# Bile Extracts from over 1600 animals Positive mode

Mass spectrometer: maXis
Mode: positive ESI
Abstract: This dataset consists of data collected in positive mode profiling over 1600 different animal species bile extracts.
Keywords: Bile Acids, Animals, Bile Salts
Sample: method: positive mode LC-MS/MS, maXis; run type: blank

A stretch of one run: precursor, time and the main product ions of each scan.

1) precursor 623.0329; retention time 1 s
m/z: 204.975 287.948 289.945 331.951 333.954 351.958 353.958 373.964 393.971 395.965 413.976 415.970 455.987 457.987 475.996 477.988 478.982 540.005 541.013 558.016 559.021 623.032
Abund: 407 547 761 1106 421 917 424 494 2611 512 1605 1513 1995 753 2258 3908 487 9999 1032 3478 469 9734

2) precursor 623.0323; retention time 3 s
m/z: 125.994 269.934 289.941 290.927 329.959 331.952 351.957 352.942 353.954 393.969 395.966 413.975 415.973 455.987 457.980 475.994 477.986 478.984 540.006 541.006 558.016 623.034
Abund: 414 462 642 611 461 1142 762 501 496 2082 528 1786 1570 2081 531 2397 3547 447 9999 1195 3537 9785

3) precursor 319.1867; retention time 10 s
m/z: 121.031 149.026 150.028 167.034
Abund: 1065 9999 1077 691

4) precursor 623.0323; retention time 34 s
m/z: 289.944 290.929 331.956 333.952 351.959 352.944 353.954 393.971 395.965 413.976 415.972 455.988 457.985 475.992 477.989 478.986 540.006 541.010 558.017 623.031
Abund: 827 486 1072 426 1102 420 431 2263 443 1282 1708 1868 795 2534 4068 468 9999 1233 3429 8698

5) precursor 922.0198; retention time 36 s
m/z: 301.142 565.969 922.012
Abund: 1766 648 9999

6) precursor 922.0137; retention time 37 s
m/z: 152.058 301.146 515.969 789.983 922.011
Abund: 482 2898 518 848 9999

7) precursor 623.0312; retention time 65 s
m/z: 125.993 287.949 289.942 290.923 291.935 331.955 333.951 349.964 351.959 353.957 393.972 413.974 415.971 455.988 457.982 475.993 477.990 478.988 540.005 541.013 558.015 623.035
Abund: 422 464 864 469 543 1286 563 457 1278 519 2182 1487 1561 2307 562 2480 3828 513 9999 1246 3337 9460

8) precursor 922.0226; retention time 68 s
m/z: 301.139 302.139 695.163 699.749 922.015
Abund: 1220 579 481 551 9999

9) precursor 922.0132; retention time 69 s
m/z: 301.129 301.941 465.995 677.984 743.807 922.009
Abund: 1359 480 460 466 506 9999

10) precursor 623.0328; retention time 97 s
m/z: 269.939 287.945 289.943 331.952 333.952 351.957 353.948 373.964 393.969 395.967 413.976 415.971 455.988 457.982 475.994 477.988 540.005 541.011 557.937 558.019 559.022 623.032
Abund: 479 487 551 1173 417 1056 410 448 2002 494 1179 1545 1993 642 2323 4124 9292 1321 383 3026 470 9999

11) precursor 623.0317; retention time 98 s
m/z: 204.976 269.935 289.943 290.927 291.939 331.955 351.963 353.957 393.970 395.960 413.976 415.974 455.987 457.983 475.991 477.988 478.986 540.005 541.007 558.017 559.020 623.032
Abund: 479 669 806 498 585 1428 993 523 2361 570 1391 1527 1927 517 2738 3895 528 9999 1317 3476 472 9124

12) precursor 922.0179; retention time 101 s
m/z: 301.088 301.135 346.935 677.997 911.600 922.024
Abund: 724 2053 588 572 547 9999

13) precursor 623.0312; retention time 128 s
m/z: 269.939 289.943 290.924 331.954 351.951 352.945 353.955 393.970 411.984 413.976 415.971 455.987 457.982 475.990 477.987 478.980 540.006 541.007 558.015 559.021 602.020 623.032
Abund: 511 841 428 979 955 411 563 1767 441 1706 1585 1845 750 2366 3700 609 9999 1274 3924 565 430 9489

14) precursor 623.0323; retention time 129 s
m/z: 125.995 247.935 269.939 289.941 331.954 333.949 351.962 353.952 373.966 393.969 395.966 413.976 415.972 455.986 457.982 475.994 477.989 478.998 540.004 541.007 558.018 623.032
Abund: 552 485 612 634 813 517 991 538 443 2871 606 1756 1337 2052 794 2317 4042 505 9999 1227 3418 9478

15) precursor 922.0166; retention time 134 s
m/z: 301.145 302.138 643.961 922.022
Abund: 2651 659 485 9999

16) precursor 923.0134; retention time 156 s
m/z: 300.996 301.071 301.143 302.076 303.060
Abund: 574 9999 695 2314 536

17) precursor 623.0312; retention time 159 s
m/z: 269.938 287.949 289.944 290.927 329.962 331.951 333.949 351.961 353.959 373.965 393.971 413.974 415.973 455.985 457.985 475.994 477.989 478.990 540.006 541.008 558.018 623.033
Abund: 473 517 848 441 439 1245 442 932 480 449 2329 1698 1507 1600 1051 2241 3895 528 9738 1231 3296 9999

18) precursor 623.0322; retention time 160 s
m/z: 287.942 289.943 290.929 291.940 329.962 331.953 351.961 353.957 373.963 393.971 395.967 413.977 415.972 455.987 457.981 475.989 477.988 478.992 540.006 541.012 558.019 623.031
Abund: 648 626 553 614 510 1427 1412 658 596 2965 538 1717 1781 1966 530 2975 4198 559 9999 1352 3206 9125

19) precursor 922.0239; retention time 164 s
m/z: 258.801 300.951 301.070 301.143 302.060 311.216 479.868 790.002
Abund: 931 1151 9999 3866 867 918 944 1138

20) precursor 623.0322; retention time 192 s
m/z: 125.994 269.941 289.943 291.940 331.952 351.959 352.939 353.954 373.965 393.971 395.965 413.975 415.974 455.986 457.974 475.991 477.989 540.005 541.010 558.017 559.015 623.032
Abund: 445 434 790 522 945 800 562 442 498 2215 525 1369 1537 2005 542 2150 4369 9999 1079 3138 441 9623

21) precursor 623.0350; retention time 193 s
m/z: 269.938 289.939 291.936 329.960 331.953 333.951 351.957 391.977 393.966 413.979 415.969 416.961 455.987 457.985 475.992 477.988 478.984 540.004 541.006 558.017 559.020 623.033
Abund: 434 678 537 423 1376 475 747 451 2428 1555 1370 422 2765 740 2230 3455 446 9999 1251 3486 478 9485

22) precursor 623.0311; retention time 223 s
m/z: 287.951 289.942 291.936 309.956 311.947 331.953 351.961 353.957 373.964 393.970 413.979 415.971 455.989 457.980 475.995 477.987 478.980 540.006 541.008 558.017 559.022 623.030
Abund: 538 770 560 469 444 1374 921 464 452 2402 1580 1535 1875 556 2294 3715 551 9999 1221 3446 435 9591

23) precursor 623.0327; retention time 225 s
m/z: 125.991 289.943 290.926 291.938 329.959 331.952 351.958 353.959 373.961 393.971 395.960 413.980 415.972 455.983 457.978 475.991 477.988 478.984 540.005 541.005 558.015 623.030
Abund: 585 907 526 467 483 1038 919 511 511 2504 491 1744 1488 1983 606 2400 3779 667 9999 1357 3516 9882

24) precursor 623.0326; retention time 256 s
m/z: 248.979 287.945 289.935 329.955 331.954 351.958 352.940 353.952 373.963 393.971 413.979 415.972 455.984 457.983 475.996 477.986 478.976 540.005 541.012 558.019 559.026 623.032
Abund: 476 429 594 537 1120 777 465 451 491 2364 1570 1608 1827 947 2464 4303 654 9999 1009 3567 496 9941

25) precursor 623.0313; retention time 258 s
m/z: 269.936 289.941 329.953 331.950 351.961 352.946 353.959 391.972 393.970 395.965 413.978 415.973 455.982 457.980 475.994 477.989 478.974 540.006 541.011 558.015 559.023 623.031
Abund: 409 742 424 1316 925 446 644 398 2363 617 1817 1475 1938 1012 2479 3899 555 9485 1264 3374 561 9999

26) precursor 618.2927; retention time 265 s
m/z: 226.013 287.945 289.945 290.933 291.941 331.956 351.960 353.962 373.965 391.974 393.970 395.971 413.979 415.971 455.987 457.987 475.985 477.991 540.006 558.017 612.287 616.280
Abund: 417 414 522 481 544 1242 597 535 495 457 1666 551 1271 1436 2043 574 1741 3969 9999 2885 809 626

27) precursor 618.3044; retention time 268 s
m/z: 248.982 289.944 290.930 329.961 331.952 349.953 351.961 352.940 353.959 373.963 393.971 395.964 413.976 415.974 455.989 457.988 475.990 477.988 539.862 540.005 558.019 618.306
Abund: 655 965 541 480 1252 588 1202 502 709 588 2304 522 1671 1565 2433 840 2602 4899 633 9999 3405 8993

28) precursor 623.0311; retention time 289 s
m/z: 287.943 289.945 290.927 291.942 331.951 349.966 351.963 393.969 413.976 415.969 416.964 455.991 457.980 475.995 477.989 478.992 540.006 541.012 558.016 623.033
Abund: 479 657 406 411 1300 403 1098 2482 1354 1459 441 1778 647 1998 3732 590 9999 1197 2406 9687

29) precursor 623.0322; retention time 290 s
m/z: 247.935 287.944 289.945 291.938 331.953 351.958 353.953 373.962 393.972 395.970 413.977 415.971 455.991 457.982 475.994 477.988 478.991 540.005 541.010 558.018 559.023 623.031
Abund: 433 479 793 498 1287 981 531 458 2378 515 1497 1371 2037 747 2277 3458 493 9521 1206 2929 554 9999

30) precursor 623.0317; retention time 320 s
m/z: 274.929 289.945 290.929 291.939 329.959 331.956 333.957 351.955 373.965 391.973 393.969 413.973 415.973 455.988 457.985 475.995 477.987 478.983 540.005 541.010 558.016 623.031
Abund: 444 657 496 566 417 1106 414 733 450 412 2145 1369 1345 2222 644 2665 3968 437 9999 1047 3299 8672

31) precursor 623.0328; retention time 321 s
m/z: 125.994 287.947 289.943 291.942 331.957 351.961 353.955 391.974 393.970 413.979 415.972 455.985 457.987 475.992 477.988 478.981 539.907 540.006 541.010 558.014 559.017 623.034
Abund: 541 423 892 563 1037 935 539 558 1943 1464 1854 2100 763 2184 4110 583 716 9999 1340 2869 631 9597

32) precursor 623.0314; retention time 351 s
m/z: 125.994 287.950 289.943 290.927 331.952 351.960 353.948 393.972 395.968 413.975 415.970 455.985 456.995 457.987 475.996 477.987 478.978 539.910 540.005 541.005 558.021 623.033
Abund: 684 492 752 533 1035 803 578 2241 463 1187 1154 2014 474 638 2113 3151 697 919 9999 1748 3693 9756

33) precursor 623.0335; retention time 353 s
m/z: 289.948 290.927 329.954 331.952 333.950 349.962 351.953 393.970 395.963 413.976 414.968 415.975 455.987 457.988 475.989 477.987 478.988 540.006 541.011 557.937 558.014 623.032
Abund: 638 519 835 1495 641 539 1232 2105 752 1389 563 1450 1972 968 2075 4213 757 9999 1505 563 3453 9505

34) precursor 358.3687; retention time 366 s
m/z: 99.005 106.090 177.019 315.348 340.346 341.357
Abund: 4000 9999 4167 4221 9277 6777

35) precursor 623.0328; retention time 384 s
m/z: 125.993 269.935 289.941 290.926 331.953 351.959 391.976 393.966 395.965 413.977 415.930 415.973 455.986 457.992 475.997 477.986 478.995 540.003 541.010 558.019 559.017 623.033
Abund: 653 618 667 536 1158 890 510 2140 578 1794 468 1401 2190 528 3006 3794 548 9999 1189 3224 569 8863

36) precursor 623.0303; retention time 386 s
m/z: 274.929 287.948 288.933 289.944 290.932 309.956 331.956 351.962 373.961 393.968 395.970 413.975 415.968 455.984 457.981 475.999 477.987 540.006 540.999 558.015 559.026 623.031
Abund: 478 951 478 868 450 509 1456 702 482 2561 443 1805 1475 2524 664 2021 3909 9999 1178 3045 449 8835

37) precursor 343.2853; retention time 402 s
m/z: 125.002 184.072 245.077 250.242 256.268 264.218 264.269 265.270 327.072 328.071
Abund: 555 9999 1141 654 660 780 3896 1131 487 534

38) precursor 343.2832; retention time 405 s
m/z: 184.073 185.081 245.085 250.239 250.257 251.039 256.264 264.211 264.266 265.205 265.276 327.033 327.082
Abund: 9999 1146 424 450 586 465 513 601 5561 533 1632 445 533

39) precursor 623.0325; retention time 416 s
m/z: 204.976 245.937 289.940 290.917 292.923 331.950 351.964 353.950 373.967 393.970 413.983 415.971 455.989 457.984 475.992 477.003 477.987 478.978 540.004 541.003 558.019 623.033
Abund: 480 616 676 477 465 1598 1110 556 740 1808 965 1560 2343 614 2470 567 3453 695 9999 1292 3805 8332

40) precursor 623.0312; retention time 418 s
m/z: 269.937 289.949 290.925 291.941 292.923 331.953 351.962 373.962 391.979 393.965 413.974 415.974 455.986 457.979 475.993 477.990 478.989 540.005 541.009 558.016 559.023 623.033
Abund: 481 844 620 460 454 1147 746 554 589 1804 1194 1357 1989 551 1625 3558 622 9999 1311 3333 484 9473

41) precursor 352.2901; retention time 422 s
m/z: 125.001 184.074 185.074 264.265 265.273
Abund: 1490 9999 556 4926 1804

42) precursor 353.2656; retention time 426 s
m/z: 125.002 184.072 185.081 264.267 265.272
Abund: 1084 9999 732 5546 944

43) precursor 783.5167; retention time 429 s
m/z: 146.985 184.078 235.000 542.382 542.493 543.484 544.488 601.485 601.530 666.394 666.480 667.429 667.479 668.491 725.538 726.475 726.548 726.595 727.559
Abund: 3215 9999 658 590 7040 2170 507 628 651 696 3767 983 1339 771 3418 749 1271 771 802

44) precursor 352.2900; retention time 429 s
m/z: 125.002 184.076 185.075 264.267 265.271
Abund: 1271 9999 557 5248 1501

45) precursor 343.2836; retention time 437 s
m/z: 107.088 184.075 185.067 185.084 245.084 256.258 264.267 265.268 266.273 327.066
Abund: 466 9999 420 583 563 486 6357 2143 406 517

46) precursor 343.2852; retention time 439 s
m/z: 108.084 124.997 184.073 185.074 245.078 246.084 250.243 264.225 264.267
Abund: 414 975 9999 1148 576 630 414 1714 7162

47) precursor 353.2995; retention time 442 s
m/z: 125.001 184.075 185.083 264.267 265.273
Abund: 1207 9999 1022 4126 1179

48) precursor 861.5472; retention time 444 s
m/z: 146.984 184.073 185.082 253.259 542.285 542.434 542.498 543.471 560.243 560.292 578.318 605.812 666.443 666.487 667.430 667.483 699.588 725.550 725.615 726.498 726.571 727.525
Abund: 1164 9999 715 420 573 479 1584 443 609 845 414 431 2181 1512 514 1655 425 1489 514 520 1075 638

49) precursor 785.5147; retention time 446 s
m/z: 135.006 146.984 184.073 226.949 264.281 486.248 542.483 543.484 601.503 666.452 666.504 667.461 667.492 668.497 725.555 726.567 727.565
Abund: 538 1360 9999 504 572 406 2142 1008 543 1521 1467 890 832 704 2207 548 568

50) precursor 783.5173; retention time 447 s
m/z: 146.980 184.075 200.949 542.413 542.488 543.504 544.539 601.515 666.483 667.477 668.467 724.435 725.481 725.548 726.495 726.576 727.550 781.612
Abund: 850 9999 425 515 2057 1211 436 669 2815 1653 606 425 914 2179 590 728 685 579

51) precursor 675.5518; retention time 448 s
m/z: 98.991 184.073 185.073 200.955 204.093 264.268 314.055 675.545
Abund: 577 9999 1132 1081 643 643 511 526

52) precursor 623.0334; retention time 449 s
m/z: 125.993 247.935 269.935 287.948 290.928 309.949 331.951 351.957 353.958 393.936 393.971 395.966 413.973 415.970 455.983 475.996 477.983 478.981 540.007 541.008 558.023 623.030
Abund: 558 538 548 653 618 542 1456 1139 790 755 1637 592 953 1396 2046 2189 3616 683 9999 1017 3020 7651

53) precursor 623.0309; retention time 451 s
m/z: 125.994 204.975 248.978 287.935 289.942 291.943 311.940 329.954 331.950 351.961 353.958 393.975 413.980 415.969 455.989 457.978 475.991 477.989 540.006 541.004 558.016 623.032
Abund: 631 563 523 527 796 795 690 532 1363 665 634 2237 1667 1457 2054 972 1835 4365 9172 981 2893 9999

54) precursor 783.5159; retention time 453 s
m/z: 124.982 146.959 175.033 184.074 185.066 382.720 542.489 543.499 666.405 666.480 667.500 721.492 723.493 725.494 725.553 726.575 727.560
Abund: 668 818 781 9999 668 668 3813 638 1036 2927 1366 773 571 578 2500 931 660

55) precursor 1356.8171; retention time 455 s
m/z: 138.056 144.060 186.077 204.049 204.089 205.094 274.096 292.098 366.134 367.144 520.500 725.564 726.547 727.529
Abund: 467 591 948 481 9999 953 527 1145 1905 531 1172 646 421 518

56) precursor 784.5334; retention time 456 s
m/z: 146.982 184.073 185.065 186.079 378.905 451.233 484.831 542.486 543.446 543.505 601.487 666.486 667.478 668.477 669.500 723.484 725.557 726.527 726.574 727.583
Abund: 1721 9999 430 608 532 443 449 2386 550 1234 582 1930 1127 804 817 475 1468 690 1310 544

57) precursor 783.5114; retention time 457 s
m/z: 125.001 146.951 146.986 184.077 185.070 216.042 506.200 542.421 542.477 543.496 597.508 599.467 666.452 666.491 667.480 668.476 668.523 725.498 725.562 726.515 727.517 728.567
Abund: 481 778 1752 9999 468 569 468 563 1872 999 493 468 1739 2075 923 987 544 867 1618 651 999 481

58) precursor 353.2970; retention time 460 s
m/z: 95.087 184.073 256.264 264.266 265.269
Abund: 431 9999 447 4631 1250

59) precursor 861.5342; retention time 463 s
m/z: 135.006 158.961 184.075 185.071 186.082 260.968 264.255 444.993 524.265 542.288 542.436 542.478 543.286 543.495 592.779 666.472 668.509 725.479 725.567 726.565 808.551
Abund: 541 516 9999 739 407 431 531 431 546 1166 402 779 501 481 625 1166 402 422 818 600 402

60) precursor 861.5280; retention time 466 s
m/z: 146.982 148.006 159.037 184.074 185.078 200.957 216.917 226.955 283.018 524.273 542.279 542.492 543.455 544.505 560.290 623.008 666.417 666.472 668.508 669.509 725.563 808.604
Abund: 657 1273 582 9999 753 965 623 609 568 780 1252 1560 773 732 643 602 787 1664 794 630 1937 705

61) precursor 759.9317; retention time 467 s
m/z: 126.054 184.036 184.074 185.083 186.084 204.088 264.266 274.097 366.147 520.507
Abund: 459 542 9999 542 1178 1526 1168 706 964 456

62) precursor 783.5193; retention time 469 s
m/z: 146.982 170.995 174.958 184.073 185.081 200.961 226.947 310.929 312.967 378.918 386.861 542.484 577.516 666.465 668.495 722.524 725.473 725.534 726.511 727.571
Abund: 1929 474 442 9999 621 634 474 564 589 602 448 1351 557 2024 608 467 557 1172 718 493

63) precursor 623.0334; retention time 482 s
m/z: 247.937 287.950 289.940 290.927 292.927 331.958 349.956 351.965 373.965 393.973 395.969 413.978 415.973 455.985 457.972 475.990 477.988 478.973 540.005 541.006 558.020 623.032
Abund: 505 661 689 719 633 1335 477 1310 496 1904 805 1750 1811 2107 710 2075 4696 652 9999 1191 2676 8772
